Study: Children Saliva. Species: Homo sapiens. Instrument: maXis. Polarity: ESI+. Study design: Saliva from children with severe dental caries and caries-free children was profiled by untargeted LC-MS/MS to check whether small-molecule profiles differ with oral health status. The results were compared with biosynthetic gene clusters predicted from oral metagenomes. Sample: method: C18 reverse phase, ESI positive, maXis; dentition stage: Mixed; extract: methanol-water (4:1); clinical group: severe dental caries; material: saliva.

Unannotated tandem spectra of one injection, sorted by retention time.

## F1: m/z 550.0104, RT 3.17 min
peak_mz     Intensity %
-----------------------
115.9591    21
133.9708    10
229.9185    6
238.9546    6
317.9437    7
455.9325    7
469.9962    8
470.9878    6
514.4819    7
517.9905    7
525.9955    8
526.9933    100
527.4893    10
527.5126    8
527.9988    9
530.9984    6
538.5043    35
539.0023    6

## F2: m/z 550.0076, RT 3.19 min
peak_mz     Intensity %
-----------------------
115.9602    32
133.9699    17
164.0757    6
168.0119    7
193.9537    6
229.9247    6
246.9100    7
309.8606    6
321.9267    11
381.1671    6
470.9753    8
508.9723    7
517.9928    6
526.0059    6
526.9907    100
527.4954    23
538.5101    17
550.0075    7

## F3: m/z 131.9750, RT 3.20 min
peak_mz     Intensity %
-----------------------
82.9965     16
91.8735     15
92.0006     9
113.9622    100
126.9680    5
131.9744    36

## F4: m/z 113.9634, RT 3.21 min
peak_mz     Intensity %
-----------------------
90.9519     9
100.9437    12
113.9628    100

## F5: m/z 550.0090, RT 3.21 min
peak_mz     Intensity %
-----------------------
115.9610    19
133.9680    30
186.9449    15
207.1166    19
229.9182    40
320.9155    21
321.9243    20
380.1987    18
454.9406    20
526.5156    27
526.9997    100
527.4968    61
535.2830    16
536.9849    18
538.5066    58
539.0021    40
539.5046    18
550.0101    35

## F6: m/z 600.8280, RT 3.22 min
peak_mz     Intensity %
-----------------------
116.0715    100
117.0759    41
240.1756    27
309.1874    23
334.1876    29
361.1082    30
430.0462    23
438.2405    60
445.2702    24
454.2673    25
472.2618    77
488.2780    32
503.3162    24
505.2781    22
537.9525    27
542.1038    22
543.2927    64
566.3903    23

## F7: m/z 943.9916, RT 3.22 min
peak_mz     Intensity %
-----------------------
279.0393    10
330.0441    20
334.8405    17
414.8174    15
431.3431    9
472.2206    11
506.7349    14
582.9857    19
616.6500    11
628.4775    12
677.9755    12
702.5786    12
734.0858    25
757.6678    12
761.9118    16
830.6804    10
902.3038    10
943.9909    100

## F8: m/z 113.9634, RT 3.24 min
peak_mz     Intensity %
-----------------------
90.9478     4
113.9621    100

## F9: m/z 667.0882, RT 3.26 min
peak_mz     Intensity %
-----------------------
181.9542    6
274.9424    6
278.1124    6
300.7334    8
311.0023    5
312.9531    6
316.6765    8
331.9630    6
393.6649    6
393.9683    6
411.9960    7
429.6872    6
448.1326    7
540.0124    15
558.0082    9
600.4277    6
622.0330    100
623.0203    15

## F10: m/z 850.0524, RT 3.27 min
peak_mz     Intensity %
-----------------------
230.9251    9
252.1288    13
264.8913    11
300.9314    9
382.9251    9
400.7964    12
535.1355    9
544.8256    10
563.9754    13
577.9665    12
583.9672    18
592.0200    10
644.3737    20
696.9269    15
808.0002    100
808.9853    20
814.3373    14
850.0507    44

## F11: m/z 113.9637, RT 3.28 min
peak_mz     Intensity %
-----------------------
90.9463     8
108.9493    9
113.9632    100

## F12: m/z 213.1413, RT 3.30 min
peak_mz     Intensity %
-----------------------
84.9725     4
99.0411     5
111.0945    7
127.0300    6
129.9827    3
131.9266    10
133.9921    3
143.9926    2
145.9258    8
149.9387    5
170.9136    5
172.9576    14
190.0111    5
195.1328    22
196.1295    6
197.1090    13
198.1105    6
213.1424    100

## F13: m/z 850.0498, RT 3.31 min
peak_mz     Intensity %
-----------------------
173.9919    9
274.1013    11
325.0669    9
373.9024    9
471.9441    11
523.9334    9
531.3000    16
543.9633    9
563.9697    9
631.0404    12
675.9679    15
701.0554    9
805.5970    9
807.9897    100
809.0038    27
836.1757    13
847.9279    12
850.0505    41

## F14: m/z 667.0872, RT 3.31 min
peak_mz     Intensity %
-----------------------
212.0989    8
245.1411    10
251.0622    9
263.1329    9
269.9454    11
273.0691    9
329.0714    9
353.9562    9
395.1905    9
453.2392    8
459.0998    10
460.7461    9
558.0162    11
622.0270    100
623.0403    14
659.8391    10
664.7972    8
664.8564    9

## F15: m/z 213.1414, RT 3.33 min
peak_mz     Intensity %
-----------------------
111.0342    9
125.0237    4
127.0319    13
129.0446    8
131.9317    11
145.0430    4
149.9416    11
150.9422    3
155.1189    7
170.9877    7
172.9569    6
177.0847    13
186.9632    6
195.1356    7
195.1696    4
213.1417    100

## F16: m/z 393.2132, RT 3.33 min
peak_mz     Intensity %
-----------------------
95.0491     34
163.0733    50
165.0888    49
177.0923    28
178.0850    29
225.1062    82
264.0398    28
271.1743    31
272.1526    28
301.1561    100
301.1988    32
311.0761    36
312.9218    31
333.0704    28
347.1900    54
365.1647    28
369.0324    27
371.2133    35

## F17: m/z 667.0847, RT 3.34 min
peak_mz     Intensity %
-----------------------
248.0800    8
271.9280    7
279.0989    7
292.1650    10
312.9333    8
334.9438    7
353.9542    7
393.9634    7
495.2378    10
525.0814    7
540.0081    9
582.2858    7
595.3265    7
607.3303    7
622.0367    100
623.0410    17
644.0353    8
646.2356    10

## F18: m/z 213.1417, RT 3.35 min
peak_mz     Intensity %
-----------------------
111.0349    8
121.1026    10
131.9304    16
152.0626    10
152.9329    7
153.9264    6
167.9557    11
172.0411    9
172.9534    15
177.0898    7
179.0994    8
189.9411    8
189.9843    9
191.0454    6
191.9527    10
195.1311    22
197.1071    11
213.1402    100

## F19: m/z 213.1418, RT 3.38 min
peak_mz     Intensity %
-----------------------
111.0374    21
111.1145    9
129.0461    6
129.9372    10
129.9943    2
131.9290    15
149.9421    9
155.1050    8
160.0341    5
162.0094    10
170.9145    6
172.9550    12
188.9770    6
189.9521    2
192.9105    2
196.9618    8
197.1084    11
213.1399    100

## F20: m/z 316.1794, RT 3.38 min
peak_mz     Intensity %
-----------------------
163.0724    100
164.0784    5
177.0891    10
181.0952    2
189.0589    3
193.0028    3
193.0306    2
207.1002    9
209.1129    10
210.0950    3
239.1257    69
239.1822    3
240.1249    15
270.8737    3
285.1635    5
286.1607    2
293.8777    4
314.0715    4

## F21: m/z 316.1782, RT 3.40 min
peak_mz     Intensity %
-----------------------
91.0549     17
123.0798    10
144.9830    9
147.9510    8
149.0541    9
163.0709    100
164.0776    7
177.0819    7
182.1164    9
207.0789    7
209.1056    8
210.8893    10
212.0469    7
221.1524    6
239.1225    83
240.1303    8
284.9401    10
294.0140    9

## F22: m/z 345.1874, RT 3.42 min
peak_mz     Intensity %
-----------------------
105.0198    11
163.0727    100
163.1175    8
177.0912    39
207.0988    76
217.9833    7
239.1265    23
240.1202    9
245.1673    7
269.1373    19
271.8913    14
283.1557    9
284.1515    15
301.1538    7
303.2320    7
303.9016    6
315.1768    28
336.8111    7

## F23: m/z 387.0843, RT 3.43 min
peak_mz     Intensity %
-----------------------
107.0455    5
123.0245    9
139.0177    8
163.0737    5
166.0332    6
167.0135    8
178.0724    18
193.0990    11
196.0441    9
224.0268    6
311.0744    5
315.9649    6
341.0992    7
343.1883    5
345.0574    5
350.0445    12
367.9942    5
387.0815    100

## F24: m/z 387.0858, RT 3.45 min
peak_mz     Intensity %
-----------------------
104.0626    14
139.0210    29
149.0231    13
177.0910    11
182.0308    11
184.0286    13
187.0137    18
193.0974    16
196.0391    27
222.0184    16
229.9753    14
298.0824    15
314.0463    12
324.1009    11
326.9003    11
329.1938    18
345.1192    11
387.0860    100

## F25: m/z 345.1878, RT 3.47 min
peak_mz     Intensity %
-----------------------
129.0528    19
163.0752    26
164.0375    16
165.1790    19
177.0893    92
178.0936    16
207.0971    100
215.8898    18
231.1765    21
240.1170    18
269.1412    24
283.1506    30
283.1934    15
284.1504    24
292.8250    20
313.1583    17
319.0414    23
321.1806    16

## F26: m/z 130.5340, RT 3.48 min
peak_mz     Intensity %
-----------------------
88.0126     26
90.9061     15
102.9417    12
107.9803    29
110.0213    100
111.0177    34
111.9660    18
113.9613    45
126.9706    32

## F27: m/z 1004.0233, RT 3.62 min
peak_mz     Intensity %
-----------------------
212.1023    16
265.1607    10
292.9875    12
347.2901    16
360.1348    11
394.3012    11
445.1494    9
760.5347    15
813.8376    10
859.1222    14
895.5248    17
898.8477    11
925.8281    13
943.8761    11
943.9906    100
944.1501    16
944.9794    22
983.4075    14

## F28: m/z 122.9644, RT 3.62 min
peak_mz     Intensity %
-----------------------
104.0061    15
105.9264    6
108.9509    15
113.9643    100
114.9628    11
115.9335    15

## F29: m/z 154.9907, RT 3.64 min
peak_mz     Intensity %
-----------------------
112.9756    5
113.9609    100
114.9649    33
115.9626    35
125.9652    16
130.9591    29
131.9726    25

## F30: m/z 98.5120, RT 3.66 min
peak_mz     Intensity %
-----------------------
87.0036     100
89.8968     10
96.0089     12
97.0048     2
